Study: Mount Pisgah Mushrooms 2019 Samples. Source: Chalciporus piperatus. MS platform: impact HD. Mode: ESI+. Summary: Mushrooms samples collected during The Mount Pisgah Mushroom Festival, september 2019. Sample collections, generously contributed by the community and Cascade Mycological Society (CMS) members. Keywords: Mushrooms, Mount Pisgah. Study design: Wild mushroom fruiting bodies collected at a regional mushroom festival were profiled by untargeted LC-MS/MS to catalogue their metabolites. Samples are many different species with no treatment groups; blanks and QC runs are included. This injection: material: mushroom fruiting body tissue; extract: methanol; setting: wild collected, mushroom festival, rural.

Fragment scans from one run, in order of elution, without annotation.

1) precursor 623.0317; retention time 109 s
{"mz": [289.9324, 331.9446, 351.9511, 393.9626, 413.9706, 415.9655, 455.9827, 457.9769, 475.9889, 477.9843, 540.0035, 541.0055, 558.0145, 623.0314],
 "intensity": [486, 625, 538, 1930, 979, 1034, 1336, 425, 1582, 3157, 7488, 853, 2236, 9999]}

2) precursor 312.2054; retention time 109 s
{"mz": [82.0358, 84.0510, 93.0413, 96.0523, 100.0480, 110.0448, 114.0653, 115.0676, 120.0549, 121.0390, 124.9806, 130.0616, 144.0574, 147.0575, 164.9964, 171.0916, 174.1080, 198.1087, 208.1138, 222.1319, 236.1129, 237.1164, 240.1228, 280.1773, 294.1934, 312.2051],
 "intensity": [317, 432, 206, 3364, 1048, 291, 9999, 572, 271, 553, 862, 511, 210, 241, 606, 244, 214, 439, 721, 204, 1236, 361, 215, 258, 334, 337]}

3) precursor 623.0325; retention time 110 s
{"mz": [289.9323, 331.9435, 351.9498, 393.9653, 413.9720, 415.9653, 455.9856, 457.9779, 475.9890, 477.9864, 478.9828, 540.0038, 541.0079, 558.0157, 623.0317],
 "intensity": [498, 795, 755, 1727, 1115, 1098, 1419, 477, 1800, 3065, 379, 8410, 958, 2455, 9999]}

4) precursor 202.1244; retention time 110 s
{"mz": [79.0238, 91.0249, 93.0425, 94.0368, 94.9951, 95.0193, 105.0425, 107.0585, 118.0390, 121.0759, 129.0440, 130.0408, 131.0437, 132.0553, 143.0505, 144.0569, 145.0610, 149.0738, 154.0436, 155.0469, 156.0596, 157.0657, 158.0746, 170.0732, 171.0709, 172.0789, 184.1120, 185.0886, 186.0958, 187.1000, 193.0709, 194.0767, 195.0849],
 "intensity": [393, 220, 289, 242, 240, 228, 317, 705, 372, 210, 338, 4121, 954, 308, 831, 1821, 518, 494, 420, 247, 475, 356, 1128, 408, 2315, 437, 230, 731, 9999, 1295, 229, 251, 322]}

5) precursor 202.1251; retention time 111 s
{"mz": [79.0241, 81.0400, 91.0260, 93.0419, 94.0359, 94.9961, 103.0256, 105.0425, 107.0580, 117.0340, 118.0398, 121.0750, 129.0439, 130.0405, 131.0462, 132.0551, 141.0462, 143.0510, 144.0567, 145.0644, 149.0725, 154.0442, 156.0575, 157.0662, 158.0730, 166.1022, 168.0594, 170.0717, 171.0716, 172.0769, 184.1133, 185.0880, 186.0951, 187.0989, 194.0779, 195.0833],
 "intensity": [547, 351, 500, 416, 251, 282, 208, 519, 690, 297, 282, 235, 248, 4301, 513, 269, 223, 992, 1601, 552, 375, 380, 598, 429, 686, 384, 203, 340, 2553, 236, 494, 1081, 9999, 1438, 360, 221]}

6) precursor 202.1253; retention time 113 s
{"mz": [79.0236, 91.0240, 93.0417, 94.0373, 105.0432, 107.0581, 115.0275, 117.0320, 118.0384, 120.0543, 121.0752, 130.0406, 131.0445, 132.0564, 141.0465, 143.0501, 144.0568, 145.0624, 149.0730, 154.0423, 156.0581, 157.0659, 158.0743, 166.1031, 167.0640, 170.0727, 171.0712, 172.0901, 184.1126, 185.0883, 186.0953, 187.0989, 193.0677, 194.0783, 195.0847, 196.0920],
 "intensity": [402, 346, 401, 390, 429, 738, 207, 395, 318, 287, 210, 4179, 746, 437, 318, 825, 1579, 583, 585, 320, 780, 508, 1066, 468, 202, 368, 2754, 520, 526, 857, 9999, 1341, 269, 637, 334, 266]}

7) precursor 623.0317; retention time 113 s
{"mz": [289.9297, 331.9445, 351.9507, 353.9461, 393.9645, 395.9608, 413.9704, 415.9648, 455.9820, 457.9776, 475.9901, 477.9864, 478.9809, 540.0045, 541.0076, 558.0138, 623.0308],
 "intensity": [483, 889, 663, 387, 1805, 383, 933, 848, 1597, 384, 1672, 2981, 418, 7812, 872, 2737, 9999]}

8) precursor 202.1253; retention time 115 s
{"mz": [79.0235, 81.0406, 91.0252, 94.0371, 105.0432, 106.0384, 107.0580, 117.0317, 118.0403, 120.0530, 130.0407, 131.0469, 132.0562, 138.1052, 141.0460, 143.0515, 144.0576, 145.0633, 146.0727, 149.0740, 154.0457, 156.0578, 157.0659, 158.0748, 166.1016, 168.0581, 170.0744, 171.0713, 172.0751, 172.0910, 184.1129, 185.0872, 186.0956, 187.0988, 194.0768, 195.0838],
 "intensity": [544, 305, 500, 405, 620, 235, 1039, 298, 304, 241, 4336, 1071, 529, 252, 269, 1267, 1608, 619, 254, 778, 268, 727, 344, 1332, 438, 306, 499, 2810, 718, 682, 561, 1341, 9999, 1671, 572, 259]}

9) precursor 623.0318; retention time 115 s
{"mz": [289.9293, 290.9147, 331.9445, 351.9539, 393.9625, 395.9602, 413.9706, 415.9645, 455.9835, 457.9789, 475.9895, 477.9852, 540.0032, 541.0051, 558.0162, 623.0312],
 "intensity": [412, 376, 816, 461, 1436, 392, 912, 794, 1423, 429, 1657, 2761, 7824, 923, 2251, 9999]}

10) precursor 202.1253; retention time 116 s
{"mz": [79.0234, 81.0394, 91.0251, 93.0418, 94.0364, 105.0423, 106.0371, 107.0573, 115.0288, 118.0380, 120.0542, 121.0757, 128.0363, 129.0450, 130.0403, 131.0452, 132.0569, 143.0496, 144.0567, 145.0636, 149.0742, 155.0503, 156.0572, 157.0660, 158.0743, 166.1027, 168.0611, 170.0752, 171.0710, 172.0895, 184.1133, 185.0872, 186.0954, 187.0988, 194.0777, 196.0921],
 "intensity": [477, 502, 574, 334, 442, 335, 221, 637, 230, 323, 257, 223, 223, 224, 3696, 582, 644, 1242, 1466, 399, 419, 405, 810, 482, 1393, 513, 266, 559, 2573, 656, 405, 815, 9999, 1571, 387, 260]}

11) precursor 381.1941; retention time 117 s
{"mz": [121.0024, 154.0635, 160.0899, 192.9944, 193.0306, 194.0339, 212.1272, 229.1533, 278.1253, 322.1174, 381.1945],
 "intensity": [1374, 510, 237, 444, 9999, 1077, 205, 429, 368, 412, 3764]}

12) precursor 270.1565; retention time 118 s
{"mz": [82.0352, 83.0396, 84.0513, 91.0250, 94.0372, 95.0195, 100.0479, 105.0418, 108.0536, 114.0651, 120.0563, 122.0700, 123.0193, 130.0409, 132.0581, 134.0710, 135.0536, 136.0379, 144.0570, 145.0791, 154.0690, 158.0775, 161.0744, 163.0903, 166.0649, 167.0673, 180.0817, 181.0741, 182.0720, 184.0797, 190.1054, 196.0910, 209.1031, 212.0865, 250.1285, 254.1591],
 "intensity": [7968, 401, 949, 563, 450, 416, 900, 1811, 597, 9999, 790, 493, 459, 532, 1016, 438, 404, 1261, 462, 897, 478, 560, 532, 481, 2697, 655, 456, 545, 462, 673, 392, 664, 539, 471, 655, 698]}

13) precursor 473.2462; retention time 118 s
{"mz": [110.0702, 123.0552, 125.0345, 126.0666, 129.0777, 136.0376, 137.0412, 137.0698, 144.0561, 147.0566, 165.0693, 169.0766, 171.0949, 172.0760, 173.1066, 178.1010, 180.0789, 185.1149, 187.0910, 196.0794, 201.1053, 203.1254, 238.1285, 240.1440, 245.1381, 258.1281, 258.1566, 280.1439, 320.1745, 338.1864, 339.1868, 342.1849, 398.2137, 411.2412, 412.2417, 473.2440],
 "intensity": [416, 853, 322, 516, 411, 9999, 503, 402, 553, 607, 1260, 474, 322, 1691, 411, 355, 333, 459, 322, 812, 694, 331, 572, 1255, 1346, 326, 642, 366, 894, 3383, 681, 389, 409, 576, 455, 2075]}

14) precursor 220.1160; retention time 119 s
{"mz": [103.0274, 104.0225, 105.0291, 106.0357, 118.0390, 119.0475, 126.0648, 130.0415, 132.0556, 134.0718, 142.0414, 143.0491, 144.0572, 145.0615, 154.0430, 155.0473, 156.0585, 157.0655, 158.0383, 158.0738, 159.0803, 168.0593, 169.0667, 170.0756, 171.0828, 172.0908, 173.0927, 174.0703, 174.1087, 175.0753, 182.0768, 184.0931, 185.0953, 202.1049, 203.1079, 220.1152],
 "intensity": [364, 381, 624, 397, 269, 1701, 212, 1291, 547, 231, 3288, 3117, 1424, 716, 1907, 497, 6103, 1077, 212, 1090, 272, 1584, 1247, 9999, 5131, 1970, 354, 212, 278, 205, 470, 1510, 338, 4665, 489, 330]}

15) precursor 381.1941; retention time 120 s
{"mz": [110.0686, 121.0031, 122.0059, 144.0566, 154.0639, 160.0905, 172.0921, 192.0472, 192.9949, 193.0304, 194.0342, 212.1244, 269.1877, 278.1251, 322.1186, 381.1937],
 "intensity": [205, 1143, 226, 202, 749, 304, 259, 236, 764, 9999, 985, 296, 355, 220, 365, 3579]}

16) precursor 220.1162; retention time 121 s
{"mz": [104.0222, 105.0294, 118.0399, 119.0470, 120.0550, 130.0401, 132.0565, 141.0344, 142.0417, 143.0495, 144.0572, 145.0619, 154.0423, 155.0490, 156.0585, 157.0637, 158.0741, 159.0798, 168.0598, 169.0665, 170.0756, 171.0825, 172.0907, 173.0939, 174.1057, 182.0756, 184.0928, 202.1040, 203.1063],
 "intensity": [209, 403, 345, 1699, 238, 575, 444, 223, 3174, 2741, 1827, 675, 1099, 456, 6576, 1025, 785, 286, 1506, 1296, 9999, 4565, 2297, 207, 260, 344, 1692, 4397, 326]}

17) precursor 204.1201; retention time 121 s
{"mz": [91.0258, 93.0277, 94.0366, 105.0404, 106.0386, 107.0451, 108.0526, 115.0285, 117.0326, 118.0389, 119.0468, 120.0544, 128.0359, 129.0449, 130.0390, 131.0458, 132.0560, 141.0463, 142.0415, 143.0496, 144.0567, 145.0640, 146.0723, 154.0445, 156.0580, 157.0645, 158.0745, 159.0785, 160.0547, 168.0571, 170.0756, 171.0820, 172.0902, 186.0933, 187.0980, 204.1197],
 "intensity": [1111, 734, 3703, 991, 1172, 2206, 757, 895, 1681, 1094, 726, 2690, 889, 772, 3293, 2917, 3618, 868, 1299, 3791, 6005, 2846, 1330, 855, 3330, 2141, 9999, 1388, 984, 768, 5219, 1708, 3718, 1326, 2715, 1096]}

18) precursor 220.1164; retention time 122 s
{"mz": [104.0219, 105.0304, 118.0390, 119.0471, 130.0406, 132.0565, 142.0416, 143.0491, 144.0568, 145.0614, 154.0431, 155.0504, 156.0588, 157.0641, 158.0744, 168.0598, 169.0672, 170.0756, 171.0830, 172.0909, 173.0942, 174.1078, 182.0765, 184.0921, 202.1042, 203.1071],
 "intensity": [319, 516, 240, 1842, 523, 356, 3171, 2697, 1420, 516, 1249, 443, 6791, 984, 624, 1443, 1142, 9999, 4726, 2015, 208, 216, 389, 1400, 3835, 458]}

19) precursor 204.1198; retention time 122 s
{"mz": [79.0247, 91.0246, 94.0359, 103.0272, 105.0429, 106.0383, 107.0454, 115.0280, 117.0324, 118.0389, 119.0459, 120.0560, 128.0366, 130.0417, 131.0466, 132.0568, 141.0477, 142.0423, 143.0498, 144.0563, 145.0624, 146.0725, 153.0479, 154.0437, 156.0586, 157.0659, 158.0743, 159.0789, 160.0540, 168.0598, 170.0763, 171.0812, 172.0915, 173.0964, 187.0984, 204.1195],
 "intensity": [854, 1094, 2438, 1017, 1321, 1609, 2232, 1542, 1924, 1348, 1290, 2445, 1517, 4262, 4121, 3542, 1357, 1665, 3933, 6469, 2593, 1405, 946, 966, 4218, 2580, 9999, 1738, 2215, 879, 5585, 2456, 4633, 955, 3064, 914]}

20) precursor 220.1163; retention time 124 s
{"mz": [105.0310, 106.0374, 119.0476, 130.0403, 132.0565, 142.0417, 143.0496, 144.0562, 145.0620, 154.0425, 155.0490, 156.0585, 157.0648, 158.0742, 168.0597, 169.0668, 170.0755, 171.0828, 172.0909, 182.0764, 184.0927, 202.1043, 203.1078, 220.1172],
 "intensity": [648, 200, 1815, 297, 229, 2898, 2546, 1328, 564, 1198, 421, 6772, 1010, 684, 1324, 961, 9999, 4426, 2091, 274, 1437, 3740, 370, 249]}

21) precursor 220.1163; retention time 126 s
{"mz": [104.0225, 105.0298, 118.0381, 119.0473, 120.0539, 130.0403, 132.0556, 142.0418, 143.0494, 144.0574, 145.0618, 154.0425, 155.0489, 156.0586, 157.0645, 158.0738, 168.0598, 169.0669, 170.0757, 171.0826, 172.0903, 182.0760, 184.0924, 202.1042, 203.1078, 220.1163],
 "intensity": [227, 557, 214, 1714, 234, 386, 372, 2763, 2727, 1329, 510, 1295, 461, 6928, 1126, 595, 1465, 1029, 9999, 4602, 1992, 314, 1682, 4172, 387, 229]}

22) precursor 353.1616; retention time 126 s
{"mz": [84.0508, 85.0549, 86.0674, 95.0578, 120.0284, 123.0559, 130.0614, 131.0643, 136.0371, 136.0626, 144.1152, 145.1469, 152.9966, 154.0641, 163.0172, 164.9967, 165.9993, 166.0409, 182.0250, 182.0731, 189.1406, 190.1447, 220.1019, 232.0802, 236.1112, 248.0771, 294.0847, 303.1216, 351.1814, 353.1609],
 "intensity": [2575, 226, 707, 329, 212, 233, 8031, 609, 575, 1479, 587, 481, 276, 416, 446, 4311, 303, 339, 309, 1213, 9521, 716, 434, 255, 192, 234, 211, 413, 332, 9999]}

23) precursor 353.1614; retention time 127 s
{"mz": [84.0508, 86.0673, 95.0567, 123.0540, 130.0614, 131.0638, 136.0384, 136.0627, 137.0691, 141.0665, 144.0547, 144.1151, 145.1454, 152.9961, 163.0181, 164.9970, 165.9999, 166.0407, 179.0153, 181.0311, 182.0731, 187.1249, 189.1403, 190.1440, 232.0813, 294.0844, 303.1230, 351.1853, 353.1615],
 "intensity": [2988, 1233, 523, 247, 8266, 586, 223, 1658, 240, 208, 216, 790, 369, 244, 546, 4899, 381, 545, 239, 207, 1715, 316, 9730, 828, 244, 323, 312, 323, 9999]}

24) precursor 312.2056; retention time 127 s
{"mz": [82.0350, 84.0511, 96.0524, 97.0561, 100.0482, 107.0226, 114.0651, 115.0685, 121.0398, 123.0555, 129.0783, 130.0618, 147.0893, 164.9969, 280.1773, 294.1947],
 "intensity": [248, 700, 2534, 224, 781, 215, 9999, 499, 622, 204, 375, 569, 269, 1731, 378, 262]}

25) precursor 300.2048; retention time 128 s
{"mz": [72.0493, 82.0353, 86.0670, 100.0480, 101.0503, 105.0435, 107.0554, 110.0439, 116.0445, 120.0549, 129.0448, 130.0401, 131.0603, 133.0764, 143.0956, 144.0574, 157.1111, 170.0751, 170.0956, 171.0844, 172.0905, 180.0619, 182.0751, 184.0927, 195.0861, 196.0909, 197.0998, 200.1246, 201.1104, 209.1014, 224.1258, 225.1231, 226.1431, 227.1272, 228.0847, 298.1295],
 "intensity": [781, 2180, 316, 9999, 580, 340, 229, 287, 403, 249, 233, 3337, 299, 296, 688, 677, 365, 282, 295, 510, 435, 232, 260, 340, 636, 431, 257, 676, 397, 297, 498, 336, 549, 245, 448, 284]}

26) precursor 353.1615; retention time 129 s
{"mz": [84.0511, 85.0541, 86.0671, 95.0575, 123.0542, 130.0618, 131.0645, 136.0630, 137.0667, 140.0459, 144.1155, 145.1465, 152.9952, 163.0181, 164.9973, 166.0009, 166.0394, 172.0794, 179.0134, 182.0262, 182.0725, 183.0757, 189.1402, 190.1445, 224.1265, 248.0751, 276.0725, 294.0835, 351.1837, 353.1616],
 "intensity": [3195, 295, 781, 361, 314, 7841, 563, 1599, 261, 234, 929, 260, 239, 384, 4462, 340, 502, 203, 317, 203, 1256, 298, 9999, 842, 207, 228, 257, 204, 268, 9613]}

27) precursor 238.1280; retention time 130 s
{"mz": [67.0221, 79.0238, 91.0252, 93.0411, 95.0572, 105.0426, 107.0218, 107.0583, 108.0608, 109.0379, 115.0272, 116.0354, 117.0438, 118.0439, 119.0595, 121.0397, 121.0759, 128.0370, 129.0443, 130.0529, 131.0573, 135.0564, 135.0926, 136.0384, 143.0619, 145.0779, 146.0810, 163.0900, 164.0940, 174.1076, 192.1189, 193.1219, 220.1157, 238.1279],
 "intensity": [214, 315, 1238, 1334, 1977, 1880, 515, 3869, 296, 512, 301, 202, 2295, 290, 490, 493, 488, 293, 377, 1781, 226, 879, 2178, 200, 632, 9999, 1094, 6376, 628, 1005, 3176, 325, 822, 1360]}

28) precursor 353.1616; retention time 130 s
{"mz": [84.0508, 86.0667, 123.0545, 130.0615, 131.0648, 136.0631, 144.1142, 145.1470, 152.9963, 154.0618, 163.0168, 164.9966, 166.0006, 166.0389, 179.0147, 182.0252, 182.0719, 189.1402, 190.1429, 224.1255, 232.0802, 294.0841, 303.1246, 351.1826, 353.1613],
 "intensity": [2734, 950, 203, 8256, 478, 814, 620, 235, 262, 235, 336, 4104, 337, 313, 406, 223, 759, 9999, 881, 231, 213, 242, 223, 398, 9823]}

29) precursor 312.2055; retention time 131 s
{"mz": [84.0508, 96.0524, 97.0558, 100.0475, 114.0649, 115.0682, 121.0388, 129.0773, 130.0613, 164.9967],
 "intensity": [573, 2829, 265, 325, 9999, 590, 428, 319, 424, 1321]}

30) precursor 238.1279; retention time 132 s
{"mz": [67.0224, 79.0238, 81.0397, 91.0252, 93.0411, 95.0206, 95.0574, 103.0268, 105.0427, 107.0219, 107.0585, 108.0608, 109.0376, 115.0279, 117.0435, 118.0448, 119.0592, 121.0392, 121.0760, 128.0369, 129.0452, 130.0528, 131.0570, 135.0558, 135.0928, 136.0373, 143.0620, 144.0579, 145.0780, 146.0811, 163.0900, 164.0939, 174.1072, 192.1189, 220.1161, 238.1279],
 "intensity": [375, 395, 260, 1210, 1682, 526, 1374, 324, 2192, 652, 4646, 374, 763, 541, 2566, 242, 562, 441, 355, 368, 708, 2185, 291, 839, 2308, 385, 778, 298, 9999, 904, 5639, 403, 552, 1832, 574, 756]}

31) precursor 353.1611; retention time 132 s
{"mz": [84.0509, 86.0666, 130.0615, 131.0641, 136.0615, 144.1147, 145.1475, 152.9951, 154.0646, 163.0175, 164.9971, 165.9997, 166.0390, 179.0139, 182.0238, 182.0721, 189.1401, 190.1432, 232.0796, 294.0848, 353.1611],
 "intensity": [2824, 950, 7070, 520, 451, 658, 314, 352, 209, 227, 4030, 336, 225, 514, 260, 341, 9999, 759, 202, 236, 9789]}

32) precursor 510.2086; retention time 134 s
{"mz": [84.0148, 91.9867, 99.0272, 127.0256, 130.0252, 131.0255, 145.0375, 146.0405, 153.0434, 159.9852, 164.0845, 177.0125, 177.9972, 181.0404, 195.0245, 199.0525, 200.0569, 201.0739, 211.0527, 217.0706, 226.1009, 230.1223, 231.0265, 256.0784, 257.0823, 274.0896, 277.1787, 278.1294, 279.1272, 288.0511, 306.0629, 381.1588, 510.2091],
 "intensity": [250, 242, 1719, 500, 3462, 418, 9999, 801, 774, 334, 218, 3972, 1042, 1167, 1294, 3503, 345, 279, 468, 240, 322, 489, 412, 1589, 294, 1600, 252, 800, 238, 674, 767, 581, 296]}

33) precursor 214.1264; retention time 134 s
{"mz": [77.0092, 79.0245, 84.0501, 91.0256, 93.0410, 94.0362, 103.0264, 105.0423, 107.0220, 107.0578, 108.0534, 113.0354, 115.0276, 117.0382, 120.0542, 121.0393, 127.0079, 128.0367, 130.0425, 131.0273, 131.0476, 133.0394, 133.0776, 142.0403, 144.0594, 146.0498, 150.1035, 155.0601, 157.0611, 161.0751, 168.0601, 170.0393, 170.0757, 182.0744, 196.0932, 198.1295],
 "intensity": [1578, 2937, 3203, 7695, 4751, 1808, 4660, 9794, 5537, 2273, 1754, 1747, 2807, 2136, 2280, 4089, 2021, 2158, 3318, 1883, 2341, 1548, 4858, 3166, 2143, 2754, 1662, 1556, 1975, 2212, 2678, 9999, 3820, 1770, 2754, 1723]}

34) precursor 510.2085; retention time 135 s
{"mz": [84.0143, 99.0275, 127.0252, 130.0255, 131.0260, 145.0376, 146.0412, 149.0146, 153.0441, 159.9847, 177.0123, 177.9976, 181.0405, 195.0251, 199.0531, 201.0748, 211.0528, 217.0693, 226.1022, 230.1230, 231.0264, 238.1286, 256.0780, 257.0747, 274.0892, 275.0936, 277.1760, 278.1283, 288.0519, 306.0641, 325.2011, 341.1716, 381.1597],
 "intensity": [395, 1651, 598, 3205, 471, 9999, 590, 292, 856, 325, 3552, 850, 981, 916, 2888, 223, 383, 379, 601, 584, 490, 267, 1150, 314, 1317, 252, 236, 861, 683, 740, 201, 238, 580]}

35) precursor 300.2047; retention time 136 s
{"mz": [72.0489, 82.0347, 86.0662, 91.0247, 96.0155, 100.0479, 101.0504, 105.0430, 109.0380, 110.0436, 119.0594, 120.0556, 129.0459, 130.0402, 133.0775, 143.0946, 144.0583, 145.0771, 155.0630, 158.0726, 170.0755, 171.0864, 172.0912, 182.0750, 184.0926, 185.0762, 195.0862, 196.0891, 197.1004, 198.1081, 200.1256, 224.1267, 226.1424, 228.0866, 298.1331, 298.1914],
 "intensity": [973, 2248, 495, 376, 403, 9999, 760, 652, 494, 461, 373, 382, 357, 3662, 426, 1627, 727, 406, 389, 374, 586, 587, 555, 400, 392, 356, 937, 638, 422, 533, 887, 903, 685, 1052, 444, 448]}

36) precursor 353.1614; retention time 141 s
{"mz": [84.0510, 85.0547, 86.0670, 130.0617, 131.0650, 144.1149, 145.1468, 163.0177, 164.9971, 166.0002, 182.0251, 189.1405, 190.1436, 294.0847, 353.1613],
 "intensity": [3654, 241, 947, 8256, 550, 786, 351, 371, 4492, 370, 215, 9999, 767, 276, 9716]}

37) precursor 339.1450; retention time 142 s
{"mz": [82.0352, 84.0510, 86.0676, 114.1016, 120.0553, 129.0449, 130.0617, 130.0984, 131.0632, 140.0471, 143.0620, 144.0597, 149.0020, 157.0804, 158.0716, 158.0956, 159.0943, 161.0746, 163.0178, 164.9971, 165.9998, 169.0797, 175.0980, 175.1236, 176.1276, 185.0792, 187.0928, 188.0927, 203.1247, 205.1028, 262.1288, 280.1416, 293.1388, 320.1741, 337.1662, 339.1449],
 "intensity": [209, 2441, 351, 500, 217, 225, 4890, 1621, 385, 364, 248, 232, 228, 327, 283, 423, 442, 630, 2095, 4262, 371, 262, 327, 9999, 690, 295, 540, 230, 414, 271, 240, 265, 280, 309, 630, 2575]}

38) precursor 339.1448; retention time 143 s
{"mz": [84.0510, 86.0670, 114.1012, 120.0555, 130.0617, 130.0983, 131.0638, 158.0948, 159.0956, 161.0746, 163.0176, 164.9972, 165.9999, 175.1236, 176.1267, 187.0935, 293.1365, 337.1656, 339.1450],
 "intensity": [2544, 378, 543, 237, 5136, 1828, 369, 481, 232, 425, 834, 4790, 283, 9999, 718, 260, 247, 236, 2627]}

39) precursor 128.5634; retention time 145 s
{"mz": [77.0078, 78.0149, 79.0243, 80.0291, 83.0312, 91.0242, 103.0284, 104.0312, 105.0168, 105.0415, 115.0284, 117.0443, 127.0309],
 "intensity": [3022, 4313, 3597, 1785, 2087, 5109, 6345, 2471, 9999, 8625, 5300, 3955, 3516]}

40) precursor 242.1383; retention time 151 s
{"mz": [86.0670, 105.0432, 120.0550, 130.0406, 142.0421, 143.0495, 144.0571, 154.0429, 155.0500, 156.0587, 157.0659, 158.0737, 168.0601, 169.0679, 170.0754, 171.0825, 172.0865, 180.0618, 182.0753, 184.0928, 185.0981, 194.0767, 195.0849, 196.0575, 196.0927, 198.0741, 209.1020, 210.0743, 211.0813, 212.0875, 214.1047, 224.1270, 225.0984, 227.1134, 240.1228, 242.1382],
 "intensity": [499, 362, 448, 553, 370, 569, 904, 1876, 1117, 2282, 1136, 489, 915, 650, 9999, 4675, 411, 312, 417, 2856, 947, 554, 555, 391, 586, 323, 322, 502, 1035, 417, 662, 611, 327, 827, 781, 7367]}
